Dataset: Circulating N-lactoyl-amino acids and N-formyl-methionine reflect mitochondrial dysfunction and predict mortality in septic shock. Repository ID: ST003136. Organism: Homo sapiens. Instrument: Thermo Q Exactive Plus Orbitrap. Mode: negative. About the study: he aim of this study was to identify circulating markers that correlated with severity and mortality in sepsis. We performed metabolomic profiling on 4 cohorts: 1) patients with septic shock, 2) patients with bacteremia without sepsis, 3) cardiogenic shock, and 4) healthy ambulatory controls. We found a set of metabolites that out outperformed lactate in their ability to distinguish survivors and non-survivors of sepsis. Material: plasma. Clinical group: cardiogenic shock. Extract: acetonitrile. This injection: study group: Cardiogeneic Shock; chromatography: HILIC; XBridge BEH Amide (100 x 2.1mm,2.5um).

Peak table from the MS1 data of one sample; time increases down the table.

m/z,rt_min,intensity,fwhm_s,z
184.073,6.48,2.6e4,14,-
548.957,6.48,2.5e4,8,-
344.006,6.50,2.6e5,6,-
114.980,6.50,9.0e4,20,-
166.013,6.50,4.8e4,10,-
134.048,6.50,4.8e4,20,-
365.988,6.50,3.6e4,5,-
149.045,6.50,3.4e4,18,-
165.005,6.50,3.0e4,10,-
156.998,6.50,3.0e4,18,-
123.020,6.50,2.7e4,18,-
221.053,6.52,2.7e5,5,-
389.126,6.52,2.2e5,15,-
96.970,6.52,1.6e5,5,-
274.105,6.52,1.2e5,6,-
811.824,6.52,1.1e5,6,-
208.935,6.52,1.0e5,8,-
134.895,6.52,9.4e4,6,-
223.050,6.52,8.1e4,8,-
137.996,6.52,6.0e4,21,-
318.020,6.52,3.5e4,8,-
132.947,6.52,3.2e4,11,-
108.046,6.52,2.2e4,15,-
296.038,6.54,4.8e5,9,1
178.963,6.54,2.4e5,6,-
194.928,6.54,2.1e5,5,-
96.964,6.54,1.2e5,5,-
97.960,6.54,1.2e5,6,-
79.958,6.54,8.3e4,6,-
342.998,6.54,5.3e4,8,-
306.910,6.54,4.9e4,6,-
99.926,6.54,3.4e4,16,-
476.966,6.54,3.2e4,5,-
454.984,6.54,3.2e4,5,-
96.965,6.54,3.1e4,5,-
486.947,6.54,2.7e4,5,-
420.919,6.54,2.5e4,6,-
95.953,6.54,2.1e4,6,-
216.910,6.57,5.1e5,5,-
282.949,6.57,2.9e5,6,-
260.874,6.57,2.6e5,5,-
238.892,6.57,2.4e5,6,-
240.938,6.57,1.6e5,8,-
342.877,6.57,1.3e5,5,-
167.021,6.57,1.2e5,19,-
195.906,6.57,1.2e5,6,-
322.941,6.57,1.2e5,6,-
117.929,6.57,1.2e5,10,-
98.965,6.57,1.2e5,5,-
216.919,6.57,1.1e5,6,-
134.916,6.57,1.0e5,8,-
298.922,6.57,8.9e4,6,-
276.847,6.57,8.9e4,5,-
358.851,6.57,7.0e4,5,-
358.841,6.57,6.5e4,5,-
364.952,6.57,6.4e4,6,-
143.916,6.57,6.0e4,13,-
338.915,6.57,5.3e4,6,-
317.046,6.57,5.2e4,8,-
256.912,6.57,5.1e4,6,-
120.938,6.57,5.1e4,5,-
254.866,6.57,4.6e4,5,-
424.880,6.57,4.5e4,5,-
232.884,6.57,4.5e4,5,-
411.020,6.57,4.4e4,5,-
404.944,6.57,4.4e4,6,-
236.953,6.57,4.4e4,10,-
224.907,6.57,4.2e4,6,-
388.913,6.57,4.1e4,6,-
382.869,6.57,4.1e4,5,-
192.911,6.57,3.8e4,13,-
433.002,6.57,3.4e4,5,-
236.078,6.57,3.3e4,8,-
202.941,6.57,3.2e4,6,-
446.955,6.57,3.0e4,5,-
404.887,6.57,3.0e4,6,-
136.953,6.57,3.0e4,5,-
196.904,6.57,2.9e4,8,-
91.030,6.59,1.7e5,22,-
82.954,6.59,1.0e5,21,-
173.958,6.59,7.6e4,14,-
272.884,6.59,5.3e4,8,-
232.925,6.59,4.6e4,11,-
158.970,6.59,4.4e4,19,-
322.884,6.59,3.8e4,5,-
235.954,6.59,3.7e4,8,-
180.952,6.59,3.5e4,18,-
88.004,6.59,3.2e4,22,-
147.041,6.59,2.4e4,8,-
87.020,6.61,5.6e4,22,-
88.988,6.63,3.8e5,6,-
112.937,6.65,6.0e5,6,-
405.028,6.65,4.2e5,5,-
114.055,6.65,2.7e5,4,-
103.040,6.67,4.5e5,535,-
119.035,6.67,3.8e5,543,-
347.004,6.67,3.4e5,25,-
189.088,6.67,1.3e5,10,-
636.085,6.67,1.2e5,12,-
130.087,6.67,1.1e5,36,-
